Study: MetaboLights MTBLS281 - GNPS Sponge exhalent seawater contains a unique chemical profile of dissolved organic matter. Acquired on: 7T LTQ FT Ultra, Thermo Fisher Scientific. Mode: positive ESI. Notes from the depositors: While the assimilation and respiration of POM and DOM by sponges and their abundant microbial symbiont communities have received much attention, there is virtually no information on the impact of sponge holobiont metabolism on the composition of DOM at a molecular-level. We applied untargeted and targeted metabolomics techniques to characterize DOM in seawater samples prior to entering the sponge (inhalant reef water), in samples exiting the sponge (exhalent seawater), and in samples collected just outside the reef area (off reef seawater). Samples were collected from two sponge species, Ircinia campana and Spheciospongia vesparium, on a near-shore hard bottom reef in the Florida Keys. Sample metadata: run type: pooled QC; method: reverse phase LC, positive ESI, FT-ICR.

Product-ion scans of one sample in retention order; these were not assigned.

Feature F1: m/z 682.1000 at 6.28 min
520.1160 / 7; 552.1997 / 10; 583.9355 / 7; 619.2321 / 9; 620.1818 / 9; 638.2819 / 24; 645.0085 / 7; 646.0427 / 29; 646.9715 / 23; 652.8272 / 8; 663.2126 / 69; 664.1831 / 100; 664.9864 / 15; 672.7921 / 9

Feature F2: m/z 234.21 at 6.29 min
156.0689 / 7; 174.1071 / 100; 176.0435 / 1; 188.1423 / 5; 189.0565 / 1; 190.1310 / 2; 191.0740 / 2; 192.1156 / 6; 202.0092 / 1; 204.0784 / 1; 205.9995 / 2; 216.0437 / 26; 217.0440 / 4; 225.1153 / 1

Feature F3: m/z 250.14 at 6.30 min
190.1249 / 4; 192.0859 / 6; 204.0477 / 14; 205.1020 / 6; 206.0191 / 10; 208.1087 / 6; 214.0640 / 5; 215.1149 / 5; 217.9937 / 5; 222.2213 / 8; 231.1329 / 8; 232.1351 / 100; 233.0240 / 15; 241.1168 / 9

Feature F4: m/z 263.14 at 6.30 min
189.0672 / 6; 203.1509 / 6; 204.1808 / 5; 217.0534 / 20; 218.0922 / 7; 219.0837 / 14; 220.0998 / 5; 227.0475 / 6; 231.1368 / 4; 233.1337 / 7; 235.1334 / 12; 244.1272 / 13; 245.0610 / 100; 246.0404 / 14

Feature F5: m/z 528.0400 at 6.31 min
438.1823 / 5; 466.1878 / 10; 468.0397 / 5; 474.1808 / 7; 482.1688 / 10; 483.1830 / 17; 484.1489 / 21; 491.1400 / 16; 492.0373 / 20; 493.0967 / 14; 509.2370 / 66; 510.1866 / 100; 511.1398 / 19; 518.4103 / 10

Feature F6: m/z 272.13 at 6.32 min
169.9894 / 9; 182.0455 / 17; 196.0643 / 63; 210.0821 / 7; 212.0268 / 12; 226.0593 / 31; 227.1931 / 9; 228.1516 / 19; 230.1411 / 7; 236.0969 / 9; 240.0907 / 10; 243.9332 / 8; 254.1070 / 100; 254.9665 / 27

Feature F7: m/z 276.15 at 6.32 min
188.2247 / 11; 206.0443 / 6; 214.1452 / 8; 216.0783 / 16; 218.1641 / 7; 230.1346 / 23; 231.0353 / 7; 232.1365 / 25; 233.1866 / 7; 234.1547 / 11; 240.0707 / 11; 248.1095 / 11; 258.1045 / 100; 259.2283 / 31

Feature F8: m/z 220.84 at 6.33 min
162.9982 / 10; 164.9407 / 6; 174.0772 / 17; 174.9979 / 16; 176.1473 / 9; 177.1229 / 21; 178.0179 / 8; 189.0537 / 25; 190.0109 / 6; 192.0222 / 12; 193.0816 / 17; 202.0118 / 78; 203.0451 / 100; 204.0370 / 16

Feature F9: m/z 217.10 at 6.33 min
143.0788 / 2; 144.0386 / 10; 145.0284 / 36; 155.0555 / 3; 157.0429 / 6; 171.1163 / 7; 173.0556 / 100; 173.9804 / 3; 175.0572 / 5; 186.1748 / 2; 189.0032 / 6; 197.9700 / 4; 199.0408 / 27; 199.9148 / 6

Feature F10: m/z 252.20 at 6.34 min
164.0921 / 2; 178.0540 / 100; 181.9674 / 4; 190.1987 / 3; 192.1374 / 4; 194.0541 / 5; 206.1226 / 9; 208.2184 / 7; 210.0294 / 3; 215.9468 / 3; 220.0871 / 3; 224.1769 / 4; 234.1167 / 74; 235.0818 / 9

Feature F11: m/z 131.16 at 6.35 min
56.9043 / 11; 72.0170 / 4; 73.8738 / 91; 74.9365 / 100; 84.9012 / 29; 85.9476 / 7; 87.0397 / 6; 88.0000 / 6; 89.0349 / 5; 89.9682 / 42; 100.9581 / 9; 112.9768 / 29; 113.8992 / 36

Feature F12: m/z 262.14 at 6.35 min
202.1481 / 5; 204.1314 / 3; 213.1637 / 3; 216.0117 / 7; 217.0124 / 4; 217.9513 / 11; 219.0507 / 3; 220.0091 / 6; 233.2921 / 4; 234.1611 / 5; 244.1112 / 100; 245.0443 / 14; 247.0998 / 5; 252.8856 / 3

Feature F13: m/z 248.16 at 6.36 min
162.1059 / 4; 188.1374 / 8; 189.1105 / 8; 202.0147 / 14; 203.1417 / 10; 204.1694 / 17; 205.1233 / 6; 206.0533 / 52; 211.9737 / 9; 216.0523 / 5; 219.8844 / 9; 230.1060 / 100; 230.9926 / 30; 233.1782 / 9

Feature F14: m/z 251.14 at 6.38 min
191.1805 / 5; 192.2232 / 3; 204.1064 / 4; 205.0014 / 11; 205.9448 / 5; 207.0122 / 12; 207.9955 / 4; 209.0327 / 4; 215.0626 / 12; 219.1483 / 3; 223.1262 / 6; 232.0220 / 9; 233.1161 / 100; 234.0504 / 9

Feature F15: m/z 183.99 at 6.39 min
102.0383 / 6; 109.9686 / 10; 124.1218 / 12; 127.9404 / 7; 138.1325 / 12; 141.9204 / 29; 151.9705 / 16; 156.0111 / 24; 160.9138 / 9; 165.9469 / 100; 167.0324 / 15; 169.0016 / 23; 174.8687 / 20; 183.9861 / 25

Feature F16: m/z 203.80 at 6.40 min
158.1702 / 9; 159.0763 / 14; 160.0154 / 11; 161.0442 / 19; 162.0437 / 9; 168.1063 / 16; 174.0064 / 10; 175.1169 / 11; 175.9444 / 25; 184.9771 / 58; 186.0356 / 100; 186.9580 / 17; 188.0629 / 10; 194.9446 / 8

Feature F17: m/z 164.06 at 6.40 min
83.0349 / 8; 87.0007 / 5; 89.9150 / 3; 100.9549 / 2; 104.8785 / 6; 107.0291 / 5; 107.9346 / 6; 112.8557 / 6; 121.8981 / 52; 128.1008 / 5; 136.0479 / 5; 145.9864 / 6; 146.9140 / 16; 164.0637 / 100

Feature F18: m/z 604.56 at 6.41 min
474.1012 / 6; 540.9610 / 9; 542.2633 / 21; 551.0336 / 10; 558.3558 / 9; 560.3163 / 17; 561.1125 / 18; 568.0428 / 11; 569.1103 / 43; 573.2187 / 9; 586.0794 / 100; 586.6232 / 16; 587.2064 / 70; 595.7330 / 7

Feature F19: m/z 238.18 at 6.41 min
138.0638 / 6; 164.1584 / 4; 178.1082 / 16; 179.1765 / 3; 191.9786 / 13; 193.1228 / 5; 193.9995 / 6; 195.9600 / 4; 202.9609 / 2; 205.9403 / 5; 210.0632 / 8; 220.1171 / 100; 221.0271 / 7; 228.8236 / 2

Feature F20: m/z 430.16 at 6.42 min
315.1529 / 11; 367.1720 / 4; 368.1216 / 3; 369.2099 / 3; 376.9531 / 3; 384.1388 / 9; 385.1287 / 51; 386.1617 / 7; 394.1132 / 6; 394.9528 / 9; 402.1957 / 3; 411.2399 / 6; 412.1273 / 100; 413.0483 / 26

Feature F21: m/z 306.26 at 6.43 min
181.9784 / 7; 217.9895 / 5; 246.0261 / 14; 247.1286 / 8; 260.1418 / 21; 261.0320 / 7; 262.0451 / 16; 263.1264 / 6; 270.0826 / 9; 270.9772 / 8; 274.1571 / 5; 278.1718 / 8; 288.0848 / 100; 289.0721 / 65

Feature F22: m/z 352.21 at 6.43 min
248.0571 / 4; 288.0654 / 5; 290.1604 / 8; 291.1640 / 5; 292.0691 / 5; 306.0441 / 14; 307.1519 / 5; 308.1172 / 12; 316.1010 / 15; 317.0293 / 5; 320.1027 / 7; 334.1222 / 100; 335.0869 / 33; 342.8925 / 5

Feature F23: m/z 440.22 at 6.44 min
376.0685 / 4; 378.1176 / 6; 380.0716 / 4; 394.1539 / 12; 395.1821 / 3; 396.1343 / 10; 404.0634 / 14; 405.0038 / 9; 408.4470 / 5; 412.1264 / 4; 421.1685 / 8; 422.1665 / 100; 423.1599 / 33; 431.4830 / 3

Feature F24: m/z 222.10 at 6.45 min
69.9858 / 3; 87.9285 / 29; 115.9654 / 6; 129.9457 / 15; 146.9733 / 3; 148.0254 / 100; 158.0663 / 4; 162.0159 / 7; 176.0739 / 4; 177.0467 / 2; 180.0047 / 9; 202.9969 / 5; 204.0017 / 48; 207.1302 / 3

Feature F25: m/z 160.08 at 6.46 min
85.1077 / 1; 95.8729 / 2; 98.0727 / 14; 98.9501 / 2; 100.0037 / 2; 114.0926 / 10; 116.0978 / 7; 117.9136 / 3; 128.0724 / 3; 131.9958 / 6; 137.1160 / 2; 141.9431 / 100; 142.9609 / 9; 144.0383 / 2

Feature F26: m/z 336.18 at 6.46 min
231.9920 / 5; 274.2206 / 8; 276.1688 / 10; 278.1905 / 7; 290.2078 / 15; 291.0782 / 6; 292.1043 / 18; 300.1104 / 11; 301.0106 / 6; 304.2010 / 4; 308.1764 / 6; 317.2244 / 4; 318.1215 / 100; 319.0904 / 43

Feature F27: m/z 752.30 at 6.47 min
422.0598 / 9; 477.5255 / 9; 622.1083 / 10; 672.4951 / 16; 681.1848 / 9; 690.0173 / 31; 701.0810 / 11; 706.0068 / 9; 708.1849 / 17; 716.1041 / 30; 716.8527 / 16; 734.1832 / 100; 735.2256 / 36; 739.9353 / 15

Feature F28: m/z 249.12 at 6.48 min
190.1979 / 1; 204.9744 / 2; 206.0517 / 2; 230.0795 / 2; 231.0637 / 100; 231.9919 / 4

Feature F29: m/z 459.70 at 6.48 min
397.2219 / 7; 398.2018 / 13; 413.0547 / 8; 414.1801 / 7; 415.1768 / 10; 416.1841 / 15; 423.0961 / 16; 424.0701 / 24; 425.1115 / 9; 431.1462 / 5; 441.1612 / 100; 442.1243 / 95; 443.1951 / 13; 450.1341 / 9

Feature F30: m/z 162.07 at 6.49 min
72.0099 / 1; 118.0757 / 2; 118.8829 / 41; 119.8846 / 100; 125.9550 / 1; 133.9404 / 2; 136.9012 / 2; 137.9899 / 4; 143.9873 / 2; 144.9771 / 3; 146.9711 / 1

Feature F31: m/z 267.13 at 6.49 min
149.0650 / 5; 203.1846 / 3; 205.1965 / 4; 206.1349 / 3; 207.1191 / 6; 219.0530 / 3; 221.0308 / 13; 222.0588 / 5; 223.0562 / 9; 231.1880 / 7; 235.1161 / 28; 238.9737 / 4; 249.1378 / 100; 250.1794 / 14

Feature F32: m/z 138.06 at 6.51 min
55.9353 / 7; 68.9205 / 7; 83.0732 / 5; 94.8900 / 19; 96.0561 / 41; 96.8717 / 44; 101.9240 / 7; 107.8941 / 14; 109.0872 / 13; 110.0736 / 80; 110.9890 / 58; 119.9337 / 100; 121.0513 / 57; 122.8902 / 4

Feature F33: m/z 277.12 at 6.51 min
148.0888 / 4; 215.1150 / 6; 216.9906 / 7; 217.9532 / 4; 230.9732 / 9; 232.1273 / 4; 233.0824 / 10; 241.1326 / 4; 245.1675 / 4; 246.9739 / 4; 249.1275 / 4; 258.1487 / 10; 259.1002 / 100; 260.0174 / 11

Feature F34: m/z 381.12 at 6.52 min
268.1251 / 4; 317.2315 / 8; 319.2411 / 4; 320.1184 / 3; 321.0323 / 4; 335.2721 / 12; 336.1134 / 4; 337.1526 / 10; 345.1021 / 11; 349.2208 / 4; 353.1860 / 4; 362.1236 / 3; 363.0478 / 100; 364.0908 / 15

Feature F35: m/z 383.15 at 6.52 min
281.2968 / 3; 297.1654 / 3; 319.1854 / 3; 321.2223 / 7; 323.3395 / 6; 337.1190 / 15; 338.0316 / 7; 339.2285 / 13; 347.0477 / 12; 351.0845 / 3; 355.2303 / 5; 365.0401 / 100; 366.0520 / 14; 374.0579 / 3

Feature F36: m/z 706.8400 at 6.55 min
527.5895 / 7; 642.3250 / 6; 644.2936 / 12; 652.9246 / 5; 660.3669 / 6; 662.3361 / 11; 663.1120 / 18; 664.6035 / 9; 670.0477 / 16; 670.5514 / 9; 671.2386 / 18; 688.2029 / 100; 689.0743 / 91; 690.1685 / 10

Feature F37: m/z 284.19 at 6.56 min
158.0878 / 31; 170.0353 / 12; 205.9941 / 5; 210.1461 / 7; 220.0223 / 5; 224.1173 / 11; 238.0197 / 12; 239.1439 / 8; 240.0564 / 14; 241.9705 / 5; 248.0240 / 11; 252.2326 / 5; 266.1237 / 100; 266.9933 / 16

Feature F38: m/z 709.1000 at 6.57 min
611.3493 / 10; 644.9065 / 8; 647.4600 / 14; 649.0520 / 7; 654.8776 / 15; 664.2623 / 31; 665.0708 / 18; 673.0967 / 28; 676.1420 / 7; 690.2608 / 39; 691.0818 / 100; 691.9453 / 15; 699.4937 / 9; 700.4521 / 7

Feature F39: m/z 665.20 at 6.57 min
488.3481 / 7; 560.2256 / 7; 602.4120 / 12; 603.3132 / 6; 620.0752 / 9; 621.0239 / 15; 628.9160 / 24; 630.1343 / 18; 634.2758 / 7; 646.3292 / 31; 647.2038 / 100; 648.2142 / 12; 655.9995 / 16; 657.0331 / 11

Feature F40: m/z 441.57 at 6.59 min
377.1413 / 5; 379.0824 / 7; 380.2030 / 7; 394.3882 / 4; 395.0129 / 15; 396.1816 / 10; 397.2455 / 11; 398.2025 / 10; 405.0801 / 15; 406.1473 / 15; 423.0779 / 100; 423.9895 / 88; 425.1699 / 6; 432.3472 / 8

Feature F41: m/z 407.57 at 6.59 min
345.1414 / 11; 346.1231 / 5; 347.2383 / 6; 348.0512 / 6; 361.1975 / 18; 362.1765 / 13; 363.1644 / 18; 364.2149 / 14; 370.9004 / 11; 372.1002 / 11; 389.1015 / 100; 390.1391 / 80; 391.2176 / 12; 398.2602 / 4

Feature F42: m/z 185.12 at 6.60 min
123.0652 / 6; 125.0749 / 7; 126.0686 / 6; 139.0681 / 15; 140.0606 / 24; 140.9395 / 9; 142.1380 / 6; 142.9783 / 9; 144.0111 / 12; 149.0711 / 15; 157.0706 / 22; 167.0596 / 100; 167.9915 / 21; 170.1073 / 5

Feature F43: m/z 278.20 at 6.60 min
102.8851 / 2; 156.1109 / 11; 162.1106 / 1; 174.1520 / 100; 178.0411 / 1; 192.1577 / 2; 218.0059 / 4; 232.0724 / 5; 236.1078 / 30; 242.1752 / 2; 250.0310 / 1; 259.1791 / 1; 260.1298 / 23; 261.0318 / 4

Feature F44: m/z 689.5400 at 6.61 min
504.4202 / 7; 547.4091 / 6; 590.9997 / 6; 627.9962 / 11; 635.0361 / 10; 643.0267 / 9; 644.4341 / 13; 645.2652 / 17; 646.3196 / 10; 653.0778 / 20; 653.6779 / 8; 654.3236 / 8; 671.1399 / 100; 672.1731 / 48

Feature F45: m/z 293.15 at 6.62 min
193.0452 / 3; 222.0484 / 3; 231.0816 / 19; 232.1553 / 3; 233.1082 / 3; 247.0645 / 11; 248.0484 / 5; 249.0632 / 44; 257.0110 / 4; 258.0957 / 3; 265.2674 / 3; 274.2018 / 11; 275.1206 / 100; 276.0754 / 13

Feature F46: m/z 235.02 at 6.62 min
174.0496 / 19; 175.0461 / 8; 177.0466 / 12; 178.9405 / 19; 189.1801 / 8; 190.0937 / 5; 191.1032 / 13; 192.0914 / 5; 205.2134 / 12; 207.1094 / 6; 211.8268 / 5; 216.1002 / 11; 217.0537 / 100; 218.0645 / 10

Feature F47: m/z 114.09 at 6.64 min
55.9241 / 1; 67.9600 / 7; 68.9335 / 16; 70.9241 / 5; 71.9487 / 6; 72.9439 / 21; 83.8802 / 4; 84.9032 / 2; 85.9733 / 2; 95.8935 / 100; 96.8795 / 29

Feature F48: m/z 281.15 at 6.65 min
162.9967 / 15; 175.0295 / 7; 181.1566 / 16; 219.1507 / 5; 221.1003 / 7; 235.1304 / 16; 236.1271 / 6; 237.1269 / 12; 245.0269 / 7; 249.0728 / 9; 253.2035 / 7; 262.1552 / 15; 263.0873 / 100; 264.0792 / 13

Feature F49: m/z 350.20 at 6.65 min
276.1815 / 4; 286.1705 / 4; 288.0614 / 5; 290.1534 / 7; 304.0697 / 13; 305.0736 / 4; 306.0659 / 14; 308.1625 / 4; 314.1870 / 9; 315.0260 / 7; 322.1307 / 5; 332.1216 / 100; 333.0830 / 34; 340.9896 / 6

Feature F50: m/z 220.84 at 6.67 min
159.9572 / 7; 161.9604 / 7; 174.0714 / 10; 175.0557 / 12; 176.0471 / 11; 176.9852 / 15; 178.0806 / 12; 178.9544 / 8; 192.0788 / 10; 193.0358 / 6; 202.1031 / 68; 203.0635 / 100; 204.1129 / 18; 211.8752 / 8

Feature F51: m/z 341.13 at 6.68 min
254.2092 / 3; 279.1297 / 5; 280.2317 / 4; 281.1146 / 6; 294.1261 / 4; 295.0432 / 15; 296.1656 / 8; 297.0655 / 14; 305.1280 / 11; 306.0742 / 4; 309.1506 / 5; 322.2341 / 21; 323.1064 / 100; 324.1101 / 28

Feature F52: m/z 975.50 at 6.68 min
509.0387 / 11; 708.4061 / 14; 733.2922 / 18; 742.2173 / 13; 748.2646 / 23; 752.7046 / 11; 825.6960 / 25; 835.0287 / 20; 872.4741 / 10; 913.2959 / 12; 940.1052 / 11; 942.6502 / 15; 957.1862 / 19; 975.5087 / 100

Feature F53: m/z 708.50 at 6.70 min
543.2277 / 6; 628.1973 / 5; 654.9150 / 6; 662.1371 / 11; 664.1542 / 31; 665.4637 / 10; 672.0648 / 8; 672.5826 / 13; 673.4029 / 15; 676.8148 / 6; 680.2458 / 6; 690.0457 / 100; 691.0323 / 37; 691.6188 / 5

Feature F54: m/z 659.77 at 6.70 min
440.9048 / 7; 531.0594 / 10; 579.0803 / 12; 597.2440 / 23; 598.2820 / 7; 599.0786 / 10; 615.3686 / 23; 616.1136 / 20; 623.0871 / 19; 624.0554 / 24; 641.0627 / 100; 642.1011 / 59; 643.3525 / 14; 650.4659 / 16

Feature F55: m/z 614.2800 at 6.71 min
362.4413 / 7; 526.2828 / 6; 534.0367 / 7; 552.2808 / 8; 561.0127 / 6; 567.9761 / 11; 570.0674 / 26; 570.6563 / 12; 577.9326 / 18; 578.4619 / 8; 579.1010 / 13; 592.3996 / 9; 596.1207 / 100; 597.0834 / 65

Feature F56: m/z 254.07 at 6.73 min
87.9120 / 100; 101.9723 / 22; 116.0042 / 8; 130.0075 / 25; 147.9700 / 36; 161.9757 / 30; 170.0667 / 17; 179.9210 / 53; 208.0372 / 9; 211.9149 / 9; 235.0903 / 22; 236.0653 / 60; 237.0749 / 9; 254.0690 / 52

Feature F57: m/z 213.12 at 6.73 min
67.9007 / 8; 68.9311 / 4; 85.8872 / 21; 94.9743 / 18; 95.8847 / 17; 112.9341 / 100; 131.0161 / 99; 131.9660 / 8; 151.9921 / 7; 176.9385 / 6; 185.1352 / 5; 194.1719 / 7; 195.0077 / 37; 196.0079 / 8

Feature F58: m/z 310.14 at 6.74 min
130.0096 / 100; 175.9534 / 6; 246.0367 / 3; 248.0693 / 4; 249.1098 / 5; 250.0871 / 5; 264.0938 / 10; 265.2504 / 3; 266.0714 / 6; 274.1340 / 5; 282.0700 / 5; 291.1313 / 22; 292.1105 / 51; 293.0609 / 8

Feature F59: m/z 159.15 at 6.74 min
70.9148 / 2; 96.9698 / 10; 101.0969 / 2; 112.9541 / 6; 113.9568 / 100; 114.9970 / 6; 117.1022 / 8; 117.9694 / 4; 121.0037 / 3; 123.0107 / 5; 126.9887 / 3; 130.9466 / 8; 140.8929 / 85; 141.8983 / 14

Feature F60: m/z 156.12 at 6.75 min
58.0351 / 9; 72.8878 / 26; 74.0215 / 17; 82.9546 / 6; 96.9133 / 8; 99.9477 / 10; 109.9368 / 22; 111.9650 / 7; 113.0040 / 14; 113.9540 / 37; 124.0225 / 8; 127.9330 / 12; 138.0164 / 100; 139.0578 / 44

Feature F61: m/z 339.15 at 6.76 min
259.1776 / 4; 275.0484 / 5; 277.1482 / 10; 278.1103 / 4; 279.0856 / 6; 293.0592 / 13; 294.3405 / 6; 295.1955 / 13; 303.0423 / 8; 307.0971 / 5; 311.1517 / 3; 320.1469 / 14; 321.0622 / 100; 322.0349 / 17

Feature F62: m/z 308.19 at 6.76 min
244.1572 / 5; 245.2367 / 9; 246.1656 / 5; 248.1205 / 11; 249.0671 / 6; 262.0762 / 16; 263.0851 / 7; 264.1318 / 13; 265.1272 / 5; 271.9632 / 7; 279.9536 / 9; 289.1721 / 14; 290.2050 / 100; 291.0987 / 29

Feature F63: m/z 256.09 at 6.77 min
87.9094 / 72; 101.9222 / 11; 129.9711 / 20; 148.0602 / 22; 150.0377 / 73; 162.0355 / 17; 163.9679 / 15; 170.0826 / 10; 180.0170 / 12; 182.0440 / 89; 196.1628 / 10; 210.0917 / 15; 237.0397 / 41; 238.0620 / 100

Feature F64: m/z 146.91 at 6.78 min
54.9497 / 7; 72.9882 / 17; 81.0276 / 8; 86.0299 / 38; 91.0318 / 3; 99.9842 / 16; 101.0223 / 20; 102.0565 / 21; 105.8741 / 3; 110.9630 / 3; 127.9824 / 78; 128.9314 / 100; 129.9204 / 47; 132.0446 / 5

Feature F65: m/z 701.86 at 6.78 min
339.1494 / 9; 620.3952 / 7; 638.4274 / 9; 639.2772 / 20; 640.5763 / 11; 657.3101 / 24; 658.2515 / 12; 665.1708 / 19; 665.7760 / 10; 666.3192 / 12; 677.2457 / 11; 683.0743 / 100; 684.2186 / 86; 692.8397 / 9

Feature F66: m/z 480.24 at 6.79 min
375.1948 / 4; 417.2158 / 4; 418.1592 / 10; 419.1433 / 8; 435.1505 / 10; 436.2034 / 15; 437.1535 / 6; 444.1538 / 12; 445.0055 / 17; 449.0225 / 4; 461.1971 / 28; 462.1248 / 100; 463.0696 / 45; 471.2512 / 4

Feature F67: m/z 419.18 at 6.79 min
356.0314 / 6; 357.2751 / 8; 359.1682 / 6; 373.0706 / 12; 373.9872 / 11; 375.1298 / 18; 376.1540 / 5; 382.9918 / 12; 384.1363 / 5; 387.0988 / 5; 400.1915 / 10; 401.1216 / 100; 402.1294 / 48; 410.7238 / 7

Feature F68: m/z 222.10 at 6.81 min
72.9107 / 3; 87.9268 / 24; 97.9615 / 6; 115.9812 / 23; 129.9468 / 30; 143.9507 / 7; 147.0156 / 4; 147.9794 / 83; 162.0944 / 7; 176.0828 / 6; 179.9813 / 8; 203.0659 / 22; 204.0481 / 100; 204.9367 / 5

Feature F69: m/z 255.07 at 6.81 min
87.9648 / 100; 101.9805 / 16; 113.9571 / 9; 116.0009 / 14; 129.9811 / 42; 144.0594 / 9; 148.0188 / 52; 161.9816 / 47; 170.0423 / 39; 171.0653 / 10; 179.9561 / 41; 222.0489 / 14; 236.0294 / 33; 237.0609 / 19

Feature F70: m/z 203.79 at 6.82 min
125.9517 / 17; 134.1528 / 31; 135.0662 / 15; 147.1637 / 13; 158.0996 / 19; 160.0349 / 22; 161.0849 / 21; 162.1157 / 25; 174.0731 / 16; 175.1107 / 23; 176.0796 / 41; 184.9594 / 49; 186.0729 / 100; 187.0850 / 34

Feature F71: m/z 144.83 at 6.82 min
58.9523 / 8; 87.9805 / 16; 99.0605 / 35; 100.0476 / 9; 101.0947 / 21; 102.9471 / 32; 104.0294 / 20; 109.0603 / 9; 111.9443 / 16; 116.0483 / 45; 117.0184 / 23; 125.9203 / 67; 126.9905 / 100; 127.8887 / 16

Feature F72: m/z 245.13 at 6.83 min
117.9633 / 8; 145.0131 / 17; 158.0642 / 100; 181.9565 / 7; 184.1499 / 11; 185.2109 / 9; 199.0456 / 32; 200.0296 / 6; 201.0568 / 19; 217.1187 / 13; 227.0816 / 73; 228.1112 / 16; 229.9720 / 7; 235.8948 / 10

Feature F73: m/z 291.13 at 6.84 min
229.1437 / 6; 230.0690 / 7; 231.1681 / 7; 232.0990 / 5; 244.2528 / 9; 245.1113 / 15; 246.1077 / 10; 247.0917 / 15; 255.1473 / 5; 261.1299 / 6; 263.0730 / 11; 272.1949 / 38; 273.1296 / 100; 274.1165 / 21

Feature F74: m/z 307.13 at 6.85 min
232.1715 / 6; 245.2222 / 7; 246.0687 / 6; 247.1093 / 7; 248.1796 / 5; 260.1435 / 8; 261.1920 / 16; 262.2410 / 9; 263.1872 / 15; 271.1546 / 6; 275.2250 / 5; 288.1580 / 36; 289.0377 / 100; 290.1231 / 19

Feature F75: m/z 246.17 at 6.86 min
158.1353 / 5; 159.0983 / 14; 168.8873 / 5; 174.0802 / 19; 186.0226 / 6; 187.0498 / 100; 200.0429 / 18; 201.0359 / 43; 202.1160 / 12; 218.0493 / 9; 228.1464 / 83; 229.0546 / 19; 231.0978 / 6; 236.9536 / 6

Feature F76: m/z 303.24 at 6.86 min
127.9531 / 88; 230.1921 / 23; 242.1776 / 10; 244.2747 / 10; 257.0912 / 15; 258.0923 / 19; 259.0399 / 30; 267.1123 / 10; 271.0944 / 10; 274.1618 / 13; 275.1362 / 12; 276.2120 / 13; 285.1135 / 100; 286.0976 / 54

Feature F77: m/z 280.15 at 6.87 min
201.0408 / 6; 202.0238 / 7; 215.0704 / 73; 220.1733 / 4; 221.0793 / 10; 234.0644 / 8; 236.1647 / 4; 244.1139 / 16; 248.1799 / 5; 252.2461 / 3; 261.1888 / 4; 262.0831 / 100; 262.9904 / 5; 280.1501 / 12

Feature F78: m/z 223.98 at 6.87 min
116.0099 / 21; 116.9536 / 11; 129.9647 / 18; 130.9057 / 12; 132.0671 / 11; 148.0178 / 20; 148.9669 / 16; 150.0235 / 45; 177.1103 / 11; 178.0729 / 12; 196.1279 / 9; 205.0809 / 100; 206.0300 / 90; 207.0710 / 10

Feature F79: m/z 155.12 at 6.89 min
72.9093 / 100; 94.9442 / 14; 97.1071 / 2; 99.1024 / 1; 108.9645 / 18; 110.0766 / 1; 111.0333 / 3; 111.9887 / 3; 113.0286 / 8; 113.8501 / 6; 126.8496 / 8; 137.0461 / 27; 138.0377 / 5; 146.1906 / 2

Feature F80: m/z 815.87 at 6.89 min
563.0980 / 8; 594.1968 / 6; 676.1167 / 7; 766.4249 / 8; 771.3617 / 16; 772.0786 / 23; 779.1454 / 14; 781.4031 / 9; 793.9203 / 6; 797.0906 / 100; 797.7967 / 27; 798.3631 / 24; 799.2869 / 10; 806.7029 / 9

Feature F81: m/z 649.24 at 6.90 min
569.4409 / 5; 587.2982 / 6; 603.0972 / 6; 605.1850 / 27; 613.1073 / 26; 614.1335 / 8; 617.1155 / 6; 620.0043 / 6; 627.1259 / 6; 630.2084 / 13; 631.1276 / 100; 632.0365 / 22; 640.3605 / 6; 643.1673 / 4

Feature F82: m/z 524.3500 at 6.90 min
400.3281 / 4; 462.1311 / 8; 463.1218 / 4; 466.4344 / 4; 470.9386 / 5; 478.2227 / 6; 479.2065 / 8; 480.1917 / 12; 480.9807 / 5; 488.2575 / 12; 489.1353 / 12; 506.0967 / 100; 507.0784 / 59; 508.2003 / 4

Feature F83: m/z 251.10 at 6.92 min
136.0786 / 1; 191.0884 / 1; 204.0522 / 1; 205.0290 / 3; 207.1045 / 2; 208.0837 / 8; 209.0618 / 2; 215.0113 / 2; 223.1410 / 2; 232.1457 / 5; 233.0701 / 100; 234.1881 / 3

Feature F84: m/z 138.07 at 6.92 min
68.9788 / 5; 72.0000 / 2; 82.0716 / 7; 93.0875 / 6; 95.1223 / 4; 95.9183 / 87; 96.9966 / 37; 100.1223 / 5; 101.9504 / 4; 108.1279 / 14; 109.0748 / 8; 120.0315 / 100; 121.0504 / 100

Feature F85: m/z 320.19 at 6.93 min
216.1232 / 5; 230.0249 / 4; 246.1083 / 7; 256.0873 / 5; 258.1053 / 12; 260.1403 / 9; 262.1075 / 4; 274.0909 / 18; 276.1024 / 17; 284.0846 / 8; 285.0053 / 6; 292.1927 / 5; 302.1340 / 100; 303.0333 / 23

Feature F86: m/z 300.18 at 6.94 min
186.1674 / 8; 226.2314 / 6; 238.0384 / 7; 240.1451 / 68; 240.9566 / 5; 246.2410 / 5; 254.1428 / 18; 256.0779 / 45; 264.1736 / 18; 265.1125 / 6; 267.9826 / 6; 281.1640 / 8; 282.0634 / 100; 283.0910 / 22

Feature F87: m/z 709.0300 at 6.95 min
535.7568 / 7; 594.3828 / 7; 599.9222 / 7; 644.2903 / 9; 647.2601 / 11; 649.9844 / 11; 654.8914 / 6; 663.4408 / 7; 664.3387 / 27; 665.3378 / 11; 672.9507 / 19; 690.1909 / 51; 691.1706 / 100; 692.2347 / 20

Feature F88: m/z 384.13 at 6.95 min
237.9128 / 8; 254.9510 / 21; 320.0990 / 5; 322.1093 / 5; 324.1842 / 10; 338.0660 / 10; 339.0367 / 4; 340.1042 / 15; 348.1174 / 11; 352.1992 / 3; 354.1156 / 4; 365.1744 / 4; 366.1118 / 100; 367.1270 / 12

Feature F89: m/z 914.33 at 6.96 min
290.8619 / 19; 361.2307 / 28; 666.1236 / 20; 738.4910 / 20; 761.2289 / 50; 833.7293 / 20; 865.5707 / 23; 868.4934 / 19; 870.3608 / 24; 879.2842 / 24; 891.3292 / 29; 895.0394 / 45; 895.8715 / 100; 896.4100 / 79

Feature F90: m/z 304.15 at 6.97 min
127.9477 / 34; 230.2189 / 8; 242.2018 / 9; 244.2009 / 15; 245.1312 / 10; 258.0981 / 31; 259.0385 / 7; 260.1587 / 21; 268.0200 / 12; 269.0252 / 7; 276.0869 / 11; 285.1415 / 25; 286.1033 / 100; 287.1042 / 31

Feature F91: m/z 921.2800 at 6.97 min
524.0865 / 10; 550.8149 / 20; 582.9696 / 13; 752.9713 / 25; 793.4117 / 9; 826.2542 / 12; 832.6592 / 11; 877.5880 / 10; 884.8957 / 27; 886.2278 / 24; 889.1487 / 25; 902.3447 / 37; 903.1990 / 100; 906.1734 / 19
